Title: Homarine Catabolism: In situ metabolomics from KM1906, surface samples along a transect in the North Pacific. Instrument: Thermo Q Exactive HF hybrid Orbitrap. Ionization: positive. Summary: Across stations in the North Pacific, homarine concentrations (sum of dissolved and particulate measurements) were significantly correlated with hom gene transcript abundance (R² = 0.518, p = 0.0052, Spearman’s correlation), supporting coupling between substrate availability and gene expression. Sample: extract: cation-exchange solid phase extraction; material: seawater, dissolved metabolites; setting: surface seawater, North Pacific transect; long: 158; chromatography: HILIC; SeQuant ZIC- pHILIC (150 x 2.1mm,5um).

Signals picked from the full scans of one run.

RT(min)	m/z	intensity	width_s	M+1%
7.74	107.061	3.7e4	9	-
7.74	97.051	3.6e4	6	-
7.74	115.087	2.4e4	15	-
7.74	145.986	2.0e4	116	-
7.74	98.061	1.8e4	56	-
7.74	71.050	1.7e4	8	-
7.74	108.045	1.5e4	14	-
7.76	85.052	6.4e4	11	-
7.76	103.087	4.7e4	73	-
7.76	137.057	4.4e4	6	-
7.76	166.108	3.6e4	21	-
7.76	144.081	3.0e4	9	-
7.76	127.087	2.7e4	115	-
7.76	106.066	2.5e4	16	-
7.76	84.081	2.1e4	26	-
7.76	396.395	1.7e4	6	-
7.76	128.107	1.7e4	12	-
7.76	145.170	1.6e4	25	-
7.76	164.092	1.4e4	12	-
7.77	77.039	2.4e4	77	-
7.77	191.128	2.1e4	22	-
7.77	99.067	1.6e4	7	-
7.77	71.069	1.5e4	14	-
7.79	69.045	4.6e4	12	-
7.81	110.060	2.0e4	48	-
7.82	125.096	1.9e4	55	-
7.82	289.249	1.8e4	25	-
7.82	266.181	1.7e4	22	-
7.82	105.069	1.7e4	16	-
7.82	334.944	1.5e4	9	-
7.84	199.127	4.4e4	5	-
7.84	141.034	3.4e4	20	-
7.84	117.139	2.4e4	29	-
7.84	186.197	2.2e4	120	-
7.84	98.091	2.2e4	19	-
7.84	188.128	2.2e4	37	-
7.84	680.481	1.8e4	44	-
7.84	226.211	1.5e4	10	-
7.85	295.058	2.1e4	20	-
7.85	99.092	2.0e4	34	-
7.85	111.081	1.7e4	34	-
7.85	137.130	1.7e4	20	-
7.85	324.217	1.5e4	19	-
7.87	243.055	2.3e4	102	-
7.87	227.576	2.0e4	41	-
7.87	102.067	1.9e4	11	-
7.87	189.149	1.5e4	26	-
7.88	157.170	1.8e4	16	-
7.88	113.035	1.7e4	7	-
7.90	225.135	2.1e4	53	-
7.90	343.154	1.9e4	35	-
7.90	136.076	1.4e4	11	-
7.91	111.044	6.4e4	23	-
7.91	158.137	1.9e4	55	-
7.91	425.267	1.8e4	16	-
7.91	381.298	1.6e4	29	-
7.91	291.069	1.6e4	12	-
7.91	92.132	1.5e4	8	-
7.91	352.910	1.4e4	11	-
7.93	125.108	5.2e4	137	-
7.93	138.137	4.6e4	25	-
7.93	191.139	3.6e4	19	-
7.93	153.091	2.5e4	52	-
7.93	89.060	1.8e4	54	-
7.93	106.075	1.6e4	9	-
7.93	222.950	1.6e4	8	-
7.93	188.948	1.5e4	25	-
7.95	93.138	4.6e4	26	-
7.95	212.212	3.9e4	62	-
7.95	199.085	2.6e4	23	-
7.95	168.063	2.2e4	15	-
7.95	136.062	2.0e4	65	-
7.95	319.055	1.8e4	39	-
7.96	112.040	3.1e4	17	-
7.96	198.149	1.9e4	86	-
7.96	213.160	1.6e4	9	-
7.96	212.165	1.6e4	21	-
7.98	135.056	2.6e4	18	-
7.99	109.040	2.9e4	14	-
7.99	318.301	1.9e4	8	-
7.99	355.935	1.8e4	17	-
7.99	475.894	1.7e4	23	-
7.99	160.023	1.6e4	9	-
7.99	229.199	1.6e4	7	-
7.99	302.306	1.5e4	14	-
8.01	288.290	2.1e4	92	-
8.01	162.111	1.8e4	14	-
8.01	342.108	1.7e4	45	-
8.01	96.033	1.7e4	10	-
8.02	216.067	2.6e4	39	-
8.02	122.060	1.6e4	46	-
8.04	127.050	5.8e4	19	-
8.04	198.128	1.7e4	40	-
8.04	186.149	1.6e4	25	-
8.04	162.929	1.5e4	16	-
8.05	259.170	1.6e4	19	-
8.07	252.080	2.7e4	19	-
8.07	396.395	1.9e4	25	-
8.07	371.327	1.7e4	16	-
8.07	479.865	1.7e4	27	-
